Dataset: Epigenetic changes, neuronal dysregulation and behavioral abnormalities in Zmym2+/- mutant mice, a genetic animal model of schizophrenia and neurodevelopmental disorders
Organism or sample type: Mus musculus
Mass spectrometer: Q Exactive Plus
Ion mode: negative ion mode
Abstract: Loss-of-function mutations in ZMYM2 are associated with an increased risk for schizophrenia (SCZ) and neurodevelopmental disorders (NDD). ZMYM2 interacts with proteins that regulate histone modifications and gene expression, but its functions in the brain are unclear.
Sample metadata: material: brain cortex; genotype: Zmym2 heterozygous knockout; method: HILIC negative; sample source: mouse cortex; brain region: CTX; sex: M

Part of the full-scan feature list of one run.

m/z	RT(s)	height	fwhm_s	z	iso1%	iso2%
101.036	21	6.4e5	1	-	-	-
85.041	21	4.2e5	1	-	-	-
115.921	21	3.3e5	21	-	-	-
88.041	21	2.8e5	1	-	-	-
112.015	21	2.3e5	1	-	-	-
99.020	21	1.7e5	1	-	-	-
127.026	21	1.5e5	1	-	-	-
110.000	21	1.5e5	5	-	-	-
84.020	21	1.4e5	1	-	-	-
123.012	22	9.4e5	1	-	-	-
73.030	22	2.6e5	1	-	-	-
123.057	22	2.2e5	1	-	-	-
158.057	22	1.1e5	2	-	-	-
119.017	22	6.3e5	28	-	-	-
77.970	22	3.4e5	1	-	-	-
95.997	22	2.3e5	1	-	-	-
78.967	22	2.4e5	7	-	-	-
136.937	22	1.3e5	1	-	-	-
116.929	22	5.6e5	8	-	-	-
123.056	23	3.0e5	1	-	-	-
109.996	23	2.3e5	10	-	-	-
91.985	23	1.4e5	6	-	-	-
123.012	23	1.4e6	2	-	-	-
97.988	23	8.2e5	2	-	-	-
182.979	23	4.7e5	40	1	4	8
73.029	23	2.5e5	2	-	-	-
176.984	23	1.4e5	31	-	-	-
77.970	23	3.0e5	1	-	-	-
96.976	23	1.1e5	10	-	-	-
95.997	23	3.8e5	2	-	-	-
110.993	23	1.2e5	3	-	-	-
136.937	24	1.7e5	6	-	-	-
97.988	24	8.4e5	2	-	-	-
77.970	24	2.9e5	2	-	-	-
134.000	24	2.4e5	7	-	-	-
194.940	24	1.3e5	10	-	-	-
100.934	24	3.8e5	8	-	-	-
123.056	24	2.8e5	4	-	-	-
215.005	24	1.4e5	40	-	-	-
95.997	25	3.1e5	5	1	6	-
173.958	25	4.4e5	6	-	-	-
110.993	25	1.1e5	7	-	-	-
169.963	26	4.1e5	5	-	-	-
73.030	26	2.9e5	2	-	-	-
184.025	26	1.4e5	79	-	-	-
97.988	27	9.0e5	2	-	-	-
174.059	28	1.3e5	26	-	-	-
97.988	28	8.4e5	1	-	-	-
77.970	28	2.4e5	21	-	-	-
73.030	28	2.5e5	2	-	-	-
158.912	29	6.9e5	15	-	-	-
155.947	29	8.0e5	9	-	-	-
73.030	30	2.7e5	3	-	-	-
105.046	30	1.6e5	8	-	-	-
123.012	30	8.1e5	2	-	-	-
100.934	30	3.5e5	6	-	-	-
95.997	30	2.8e5	2	-	-	-
86.000	30	1.1e5	13	-	-	-
97.988	31	8.8e5	5	-	-	-
175.035	31	1.1e5	4	-	-	-
123.056	32	3.0e5	3	-	-	-
155.947	32	7.7e5	6	-	-	-
169.963	32	4.2e5	7	1	15	-
136.937	33	1.4e5	4	-	-	-
105.046	33	1.5e5	32	-	-	-
130.087	33	1.3e5	26	-	-	-
136.937	34	1.9e5	12	-	-	-
97.988	34	8.3e5	2	-	-	-
173.958	35	5.5e5	9	-	-	-
97.988	36	8.6e5	2	-	-	-
73.030	37	2.6e5	2	-	-	-
99.007	37	1.5e5	1	-	-	-
253.021	37	3.5e5	42	-	-	-
123.056	37	2.9e5	5	1	8	-
116.929	38	2.3e5	17	-	-	-
257.047	38	1.4e5	42	-	-	-
202.986	38	1.3e5	41	-	-	-
97.988	38	8.6e5	2	-	-	-
123.012	38	5.3e5	1	-	-	-
123.056	38	2.9e5	2	1	8	-
95.997	38	3.2e5	1	-	-	-
100.934	39	2.9e5	4	-	-	-
73.029	39	2.6e5	1	-	-	-
267.036	39	2.3e5	41	-	-	-
99.007	39	1.3e5	2	-	-	-
94.981	39	1.1e6	1	-	-	-
123.012	39	6.7e5	2	-	-	-
173.958	39	5.8e5	4	-	-	-
169.963	39	4.2e5	30	-	-	-
119.947	39	2.8e5	29	-	-	-
143.992	39	1.4e5	41	-	-	-
155.947	40	7.8e5	4	-	-	-
188.971	40	4.3e5	41	-	-	-
123.057	40	2.8e5	1	-	-	-
158.912	40	6.5e5	5	-	-	-
97.988	41	8.9e5	1	-	-	-
134.000	41	2.5e5	58	-	-	-
73.030	41	2.5e5	2	-	-	-
204.971	41	1.6e5	40	-	-	-
94.981	41	1.0e6	2	-	-	-
99.006	41	2.1e5	4	-	-	-
276.943	41	1.7e5	40	-	-	-
92.928	41	1.2e5	35	-	-	-
285.047	41	6.1e5	42	-	-	-
173.958	41	5.9e5	4	-	-	-
100.934	41	2.8e5	2	-	-	-
156.952	41	1.2e5	40	-	-	-
123.012	42	5.6e5	3	-	-	-
123.056	42	2.9e5	3	-	-	-
113.022	42	1.7e5	41	-	-	-
116.973	42	1.9e5	39	-	-	-
97.988	43	8.7e5	7	-	-	-
201.989	43	1.9e5	41	-	-	-
254.961	43	1.8e5	41	-	-	-
94.981	43	1.1e6	8	-	-	-
158.912	44	6.8e5	56	1	3	-
123.056	44	2.8e5	1	-	-	-
95.997	45	3.0e5	3	-	-	-
170.960	45	2.9e5	41	-	-	-
73.030	45	2.5e5	5	-	-	-
99.006	46	1.8e5	3	-	-	-
175.051	46	1.1e5	35	-	-	-
123.012	46	5.8e5	5	-	-	-
100.934	46	2.9e5	6	-	-	-
123.056	47	2.9e5	3	-	-	-
97.988	47	8.2e5	1	-	-	-
99.006	48	1.9e5	1	-	-	-
233.924	48	1.4e5	41	-	-	-
95.997	48	2.7e5	2	-	-	-
136.937	48	1.5e5	3	-	-	-
123.057	49	3.0e5	3	1	9	-
73.030	49	2.8e5	9	-	-	-
100.934	49	2.5e5	2	-	-	-
77.970	49	1.5e5	4	-	-	-
123.012	50	4.6e5	2	-	-	-
173.958	50	6.0e5	20	-	-	-
182.029	51	1.1e5	10	-	-	-
97.988	51	8.7e5	2	-	-	-
187.973	51	6.1e5	41	-	-	-
136.937	51	1.6e5	3	-	-	-
77.970	52	1.4e5	2	-	-	-
123.012	52	5.8e5	3	-	-	-
119.017	52	5.9e5	9	-	-	-
119.947	52	2.5e5	10	-	-	-
358.947	52	1.1e5	33	-	-	-
77.970	53	1.7e5	1	-	-	-
292.892	53	2.7e5	40	-	-	-
232.925	53	8.4e5	41	-	-	-
90.986	53	1.3e6	5	-	-	-
155.947	53	8.2e5	23	-	-	-
99.006	53	1.9e5	5	-	-	-
94.981	54	1.1e6	6	-	-	-
246.941	54	2.9e5	40	-	-	-
136.937	55	1.6e5	6	-	-	-
97.988	55	8.8e5	3	-	-	-
299.063	55	2.1e5	40	-	-	-
77.970	55	1.4e5	3	-	-	-
89.024	55	3.8e5	33	-	-	-
175.035	55	1.1e5	10	-	-	-
95.997	55	3.0e5	6	-	-	-
174.059	56	1.2e5	8	-	-	-
90.986	57	1.1e6	6	-	-	-
94.981	57	9.0e5	8	-	-	-
97.988	57	8.7e5	2	-	-	-
156.944	57	5.4e5	42	-	-	-
123.012	57	5.2e5	6	-	-	-
174.955	57	4.3e5	42	-	-	-
123.056	57	3.1e5	6	-	-	-
77.970	57	1.2e5	9	-	-	-
136.937	58	1.2e5	1	-	-	-
97.988	58	8.2e5	2	-	-	-
234.922	59	1.2e5	36	-	-	-
73.030	59	2.5e5	5	-	-	-
97.988	59	8.6e5	2	-	-	-
100.934	59	3.2e5	11	-	-	-
136.937	59	1.3e5	5	-	-	-
283.265	60	8.1e5	13	1	19	-
703.555	60	7.7e5	4	1	48	-
701.540	60	1.7e5	4	1	51	-
675.524	60	1.7e5	4	1	41	20
97.988	61	8.4e5	2	-	-	-
123.056	61	2.8e5	2	-	-	-
307.192	61	1.8e5	3	1	19	-
627.534	62	1.4e6	3	1	43	11
600.515	62	3.2e5	3	1	50	36
99.006	62	1.9e5	3	-	-	-
652.591	62	1.6e5	10	-	-	-
625.519	62	1.0e6	3	1	42	-
598.498	62	2.9e5	2	1	58	18
709.613	62	1.1e5	3	-	-	-
223.029	63	2.0e5	6	-	-	-
281.108	63	5.6e5	2	1	14	-
251.098	63	3.9e5	2	1	13	-
263.098	63	3.1e5	2	1	13	-
233.087	63	2.6e5	2	1	17	-
147.068	63	1.1e5	2	-	-	-
370.276	63	1.3e5	3	1	28	-
437.292	63	1.0e6	9	1	29	6
324.291	63	4.5e5	2	1	22	-
384.313	63	2.5e5	7	1	23	-
